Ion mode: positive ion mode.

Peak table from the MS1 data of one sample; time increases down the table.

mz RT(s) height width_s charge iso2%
172.000 151 9.2e0 4 - -
116.072 151 1.3e1 4 - -
247.961 152 4.2e1 2 - -
189.958 152 3.3e1 2 - -
171.031 152 2.9e1 4 - -
159.966 152 1.3e1 7 - -
115.969 152 1.3e1 2 - -
103.055 154 3.7e1 2 - -
149.059 154 4.1e1 3 - -
338.092 154 1.0e1 5 - -
188.040 156 1.2e1 3 - -
158.004 156 1.2e1 3 - -
186.962 157 3.5e1 5 - -
179.072 157 1.6e1 4 - -
158.003 159 1.4e1 5 - -
369.998 160 4.7e1 3 - -
203.140 160 3.8e1 3 - -
217.103 160 3.2e1 4 - -
308.088 160 1.9e1 3 - -
155.033 160 1.8e1 3 - -
382.170 160 1.7e1 3 - -
143.957 161 1.3e1 4 - -
145.932 161 1.3e1 6 - -
139.030 161 1.1e1 5 - -
186.958 162 3.5e1 15 - -
308.092 163 3.6e1 4 - -
112.016 163 1.1e1 6 - -
422.161 164 1.8e1 2 - -
159.966 164 1.0e1 4 - -
173.130 165 1.6e1 3 - -
156.970 165 1.2e1 4 - -
132.101 165 1.2e1 3 - -
114.973 165 1.3e1 5 - -
286.176 165 1.1e1 4 - -
251.074 166 2.7e1 5 - -
111.987 166 1.6e1 11 - -
169.979 166 1.2e1 3 - -
158.008 166 1.1e1 4 - -
404.159 167 3.9e1 3 - -
260.163 168 2.4e1 3 - -
112.958 168 1.0e1 5 - -
114.970 169 1.6e1 12 - -
169.982 170 1.1e1 4 - -
260.052 172 1.2e1 3 - -
159.029 172 1.4e1 5 - -
233.152 173 3.5e1 4 - -
132.102 173 1.7e1 3 - -
189.123 174 1.8e1 5 - -
115.966 174 1.8e1 4 - -
143.957 175 9.2e0 4 - -
114.971 175 1.5e1 9 - -
111.020 176 3.3e1 10 - -
117.935 176 1.0e1 7 - -
145.933 176 1.8e1 6 - -
342.209 176 1.3e1 3 - -
156.972 176 1.0e1 5 - -
111.987 177 1.7e1 3 - -
115.966 177 1.3e1 7 - -
243.134 177 3.9e1 4 - -
135.106 177 1.2e1 3 - -
318.175 178 1.2e1 3 - -
112.959 180 1.4e1 4 - -
111.980 182 1.8e1 6 - -
145.935 182 1.7e1 5 - -
159.964 182 1.1e1 5 - -
139.023 183 1.2e1 10 - -
502.116 185 1.5e1 4 - -
231.171 186 3.6e1 3 - -
110.018 186 1.2e1 7 - -
208.948 186 1.0e1 4 - -
112.019 187 1.3e1 9 - -
229.153 187 4.9e1 2 - -
141.963 188 4.2e1 6 1 -
309.149 190 1.4e1 3 1 -
114.973 190 1.3e1 10 - -
143.963 190 1.1e1 11 - -
115.968 190 1.4e1 7 - -
112.955 190 1.3e1 4 - -
171.991 192 1.2e1 5 - -
115.964 193 1.3e1 8 - -
146.063 193 4.3e1 4 - -
209.094 193 3.0e1 2 - -
192.067 193 2.6e1 5 - -
307.170 194 3.8e1 4 - -
158.008 194 1.3e1 6 - -
307.176 195 4.4e1 4 - -
483.041 195 2.4e1 4 - -
156.973 195 9.2e0 7 - -
420.143 199 2.2e1 3 - -
338.093 199 1.8e1 4 - -
111.987 199 1.6e1 7 - -
441.094 200 1.1e1 4 - -
171.067 200 1.1e1 3 - -
158.004 201 1.7e1 6 - -
112.962 201 1.3e1 5 - -
186.959 201 3.0e1 2 - -
222.117 202 2.2e1 6 - -
169.979 202 1.8e1 2 - -
110.022 202 1.0e1 3 - -
730.164 203 5.0e1 4 - -
568.123 203 1.1e1 3 - -
190.050 204 1.4e1 3 - -
551.912 205 1.9e1 4 - -
110.017 205 1.5e1 4 - -
599.161 205 1.5e1 3 - -
111.983 205 2.0e1 12 - -
145.932 207 1.7e1 10 - -
159.964 207 1.4e1 5 - -
182.983 207 1.2e1 8 - -
171.997 207 1.2e1 8 - -
114.972 207 1.3e1 11 - -
139.025 207 1.1e1 7 - -
115.965 208 1.8e1 8 - -
111.985 209 2.6e1 3 - -
158.005 211 1.2e1 6 - -
169.977 211 1.2e1 5 - -
186.960 212 4.0e1 18 - -
171.993 212 1.3e1 5 - -
347.139 213 3.8e1 4 - -
112.960 213 1.3e1 6 - -
327.204 217 2.1e1 3 - -
338.548 217 2.0e1 4 - -
1794.408 217 1.1e1 2 - -
139.025 217 1.1e1 7 - -
581.876 217 1.1e1 3 - -
635.071 218 5.1e1 3 - -
680.074 218 3.6e1 3 - -
598.145 218 1.3e1 3 - -
110.019 219 1.3e1 18 - -
169.980 219 1.1e1 5 - -
130.158 219 1.0e1 5 - -
117.937 220 1.4e1 3 - -
727.211 220 3.0e1 4 - -
177.056 221 3.1e1 5 - -
115.966 221 1.5e1 8 - -
449.108 221 4.8e1 4 - -
467.126 221 2.5e1 3 - -
209.159 221 2.1e1 2 - -
467.120 222 3.6e1 5 - -
111.983 222 1.8e1 6 - -
156.964 222 1.3e1 5 - -
158.007 222 1.3e1 7 - -
621.217 223 1.8e1 3 - -
263.143 223 1.2e1 5 - -
616.256 223 9.9e0 3 - -
243.049 224 3.3e1 4 - -
401.159 224 2.2e1 5 - -
112.961 224 1.3e1 4 - -
100.508 225 1.2e1 9 - -
145.933 226 1.6e1 3 - -
186.957 226 4.1e1 11 - -
114.974 226 1.9e1 8 - -
406.169 226 1.0e1 3 - -
111.020 227 4.1e1 72 - -
743.200 229 2.7e1 4 - -
582.657 229 1.8e1 3 - -
461.103 229 1.6e1 3 - -
1214.203 229 4.7e1 5 - -
681.079 229 4.1e1 4 1 -
596.152 229 3.2e1 5 - -
608.607 229 2.7e1 4 - -
675.091 229 2.6e1 4 - -
1216.226 230 2.9e1 5 - -
614.151 230 2.9e1 4 - -
339.051 230 1.5e1 4 - -
1163.324 230 1.0e1 4 - -
371.231 230 1.3e1 2 - -
154.998 230 1.0e1 6 - -
143.961 230 9.3e0 12 - -
141.961 231 4.5e1 63 - -
393.213 231 2.5e1 3 - -
177.059 231 1.0e1 4 - -
145.932 231 1.9e1 4 - -
110.020 231 1.0e1 6 - -
114.968 232 1.3e1 6 - -
338.547 232 3.0e1 7 - -
411.168 232 2.8e1 4 - -
158.005 232 1.4e1 7 - -
112.957 232 9.7e0 8 - -
607.603 233 4.5e1 5 - -
583.348 233 3.2e1 4 - -
1184.274 233 3.0e1 7 - -
409.177 233 3.0e1 3 - -
634.548 233 1.8e1 3 - -
1199.202 233 3.3e1 4 - -
343.138 233 2.9e1 3 - -
600.609 233 2.2e1 3 - -
585.023 233 1.3e1 4 - -
1200.232 234 2.0e1 3 - -
141.093 234 1.7e1 3 - -
169.983 234 1.6e1 4 - -
626.573 234 1.3e1 4 - -
592.104 234 3.2e1 3 - -
591.608 234 2.7e1 2 - -
330.548 234 2.1e1 3 - -
588.137 235 3.7e1 4 - -
385.130 236 2.8e1 3 - -
723.086 236 2.6e1 3 - -
411.199 236 2.4e1 3 - -
1222.333 236 4.0e1 2 - -
